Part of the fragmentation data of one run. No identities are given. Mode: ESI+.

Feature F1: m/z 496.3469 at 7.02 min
{"mz": [95.082, 98.981, 104.099, 111.114, 119.068, 119.086, 121.062, 123.046, 125.005, 133.105, 135.110, 136.077, 138.056, 147.035, 155.009, 158.967, 165.058, 166.066, 173.017, 177.178, 182.087, 184.024, 184.072, 185.067, 189.147, 192.070, 253.094, 258.103, 313.233, 313.278, 438.334, 439.344, 453.336, 478.331, 494.256], "i": [535, 1477, 1686, 542, 661, 549, 505, 898, 564, 616, 497, 3816, 676, 831, 824, 1395, 4885, 713, 794, 542, 1507, 520, 9999, 765, 542, 1002, 557, 594, 646, 579, 557, 512, 861, 817, 913]}

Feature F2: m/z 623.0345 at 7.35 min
{"mz": [168.000, 247.926, 269.932, 274.936, 287.948, 289.938, 290.938, 291.937, 309.953, 311.954, 329.960, 331.954, 333.948, 351.949, 352.945, 353.959, 354.938, 371.966, 373.963, 393.970, 395.964, 413.927, 413.976, 414.956, 415.969, 416.948, 455.987, 456.998, 457.986, 475.995, 477.989, 540.008, 541.002, 558.015, 559.022, 623.031], "i": [338, 404, 400, 300, 594, 751, 331, 589, 422, 373, 549, 1468, 521, 550, 684, 590, 545, 506, 420, 2967, 477, 324, 1508, 356, 2201, 450, 1329, 376, 1055, 2658, 3717, 9999, 927, 2898, 848, 8241]}

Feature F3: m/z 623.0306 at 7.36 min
{"mz": [206.976, 247.937, 248.979, 287.951, 289.947, 291.935, 311.944, 329.960, 331.953, 333.958, 349.958, 351.957, 352.944, 353.912, 353.956, 373.971, 391.973, 393.973, 395.964, 411.978, 413.981, 415.978, 416.976, 455.922, 455.961, 455.990, 457.990, 475.984, 477.992, 478.972, 540.006, 541.006, 558.019, 559.012, 602.006, 623.036], "i": [324, 356, 331, 729, 457, 548, 552, 514, 1058, 397, 410, 653, 597, 349, 748, 477, 353, 1548, 527, 406, 1176, 1268, 361, 480, 1106, 1133, 585, 1444, 3290, 489, 9999, 996, 2887, 424, 331, 8581]}

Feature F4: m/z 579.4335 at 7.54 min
{"mz": [104.109, 125.004, 160.000, 167.053, 173.096, 184.076, 185.083, 299.176, 301.142, 301.211, 302.211, 325.207, 364.250, 375.231, 395.340, 419.035, 437.112, 460.442, 560.385, 562.398], "i": [1459, 387, 408, 706, 350, 9999, 507, 465, 586, 4912, 1334, 1543, 361, 649, 455, 350, 366, 397, 361, 539]}

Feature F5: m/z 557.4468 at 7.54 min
{"mz": [128.068, 163.001, 177.144, 188.071, 250.913, 301.162, 301.212, 302.141, 302.199, 302.218, 319.228, 369.289, 369.344, 465.250, 491.344, 517.325], "i": [342, 334, 298, 369, 307, 729, 9999, 529, 1396, 1490, 636, 325, 445, 334, 329, 498]}

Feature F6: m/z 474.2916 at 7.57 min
{"mz": [229.176, 251.047, 285.745, 307.029, 307.098, 338.222, 363.166, 472.337, 474.291], "i": [276, 1059, 276, 436, 536, 280, 520, 392, 9999]}

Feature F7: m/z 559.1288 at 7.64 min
{"mz": [109.102, 223.063, 224.035, 224.066, 225.047, 226.041, 226.072, 227.041, 228.037, 229.020, 262.118, 268.003, 282.049, 283.030, 284.997, 286.003, 287.005, 288.013, 299.059, 300.063, 301.022, 301.058, 302.055, 303.056, 305.013, 306.015, 355.061, 356.068, 357.058, 358.067, 359.045, 361.038, 373.074, 373.096, 535.603, 559.131], "i": [66, 276, 69, 231, 466, 209, 69, 417, 92, 99, 61, 61, 82, 72, 187, 124, 206, 63, 283, 239, 105, 829, 194, 133, 115, 80, 129, 173, 446, 284, 136, 70, 72, 90, 59, 9999]}

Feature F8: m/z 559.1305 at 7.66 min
{"mz": [149.066, 223.064, 224.062, 225.012, 225.051, 226.045, 227.007, 227.040, 228.044, 245.157, 285.014, 286.013, 287.005, 289.013, 299.007, 299.063, 300.066, 301.057, 302.024, 302.065, 305.013, 355.061, 356.061, 357.033, 357.068, 358.067, 359.042, 373.081, 373.106, 374.074, 376.080, 559.130], "i": [71, 294, 267, 94, 478, 198, 57, 295, 66, 52, 120, 105, 188, 55, 52, 276, 285, 436, 52, 193, 121, 132, 91, 146, 387, 185, 80, 72, 106, 61, 55, 9999]}

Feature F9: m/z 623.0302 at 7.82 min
{"mz": [125.990, 204.974, 248.986, 274.930, 287.944, 289.933, 290.925, 291.917, 291.942, 309.955, 329.958, 331.955, 333.950, 349.964, 351.949, 353.957, 354.947, 393.967, 395.957, 413.969, 414.970, 415.969, 455.987, 457.986, 475.992, 477.986, 478.966, 493.999, 539.903, 540.005, 540.940, 540.999, 558.019, 620.103, 621.087, 623.031], "i": [568, 563, 467, 474, 515, 419, 635, 647, 750, 535, 419, 1587, 666, 448, 954, 501, 465, 2961, 494, 1490, 546, 1374, 1640, 793, 2224, 4610, 551, 582, 657, 9999, 434, 1392, 3228, 707, 1299, 7780]}

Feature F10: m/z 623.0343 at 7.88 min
{"mz": [228.981, 245.930, 247.930, 248.978, 250.917, 269.931, 287.949, 289.912, 289.940, 291.945, 292.913, 311.939, 329.959, 331.952, 351.952, 371.962, 373.973, 393.971, 395.973, 411.973, 413.979, 415.939, 415.968, 416.967, 455.980, 457.980, 475.989, 477.002, 477.982, 478.995, 540.008, 541.016, 558.012, 620.074, 621.094, 623.033], "i": [537, 647, 772, 577, 574, 662, 1065, 671, 915, 1196, 735, 729, 632, 1531, 1177, 619, 662, 1623, 598, 500, 2062, 1089, 1382, 525, 2409, 610, 2278, 595, 4276, 653, 9999, 1363, 3379, 561, 857, 8503]}

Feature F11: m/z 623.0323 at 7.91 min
{"mz": [204.975, 226.973, 250.961, 269.932, 274.926, 287.952, 289.946, 289.999, 329.967, 331.956, 333.948, 349.958, 351.957, 352.940, 353.950, 354.947, 373.961, 391.937, 393.918, 393.957, 395.951, 413.971, 414.956, 415.973, 416.953, 455.984, 456.984, 457.970, 458.005, 475.988, 477.991, 478.994, 540.005, 541.009, 558.012, 623.030], "i": [587, 460, 403, 391, 400, 503, 557, 421, 409, 1965, 587, 557, 881, 521, 490, 433, 378, 454, 403, 1369, 723, 1438, 569, 1135, 578, 2561, 388, 394, 672, 3079, 4770, 587, 9999, 1502, 3285, 9358]}

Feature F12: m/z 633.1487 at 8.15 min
{"mz": [167.059, 199.017, 223.062, 224.063, 225.058, 226.047, 226.949, 227.040, 285.011, 286.006, 287.010, 299.061, 300.060, 301.053, 305.018, 355.069, 356.075, 357.066, 358.063, 361.023, 633.148], "i": [55, 54, 118, 86, 177, 58, 62, 78, 103, 94, 134, 72, 91, 98, 52, 117, 79, 268, 124, 108, 9999]}

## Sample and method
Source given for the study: animalia
MS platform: maXis
Preparation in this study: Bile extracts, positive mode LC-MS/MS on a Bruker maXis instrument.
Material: bile
Method: positive mode LC-MS/MS, maXis
Dataset: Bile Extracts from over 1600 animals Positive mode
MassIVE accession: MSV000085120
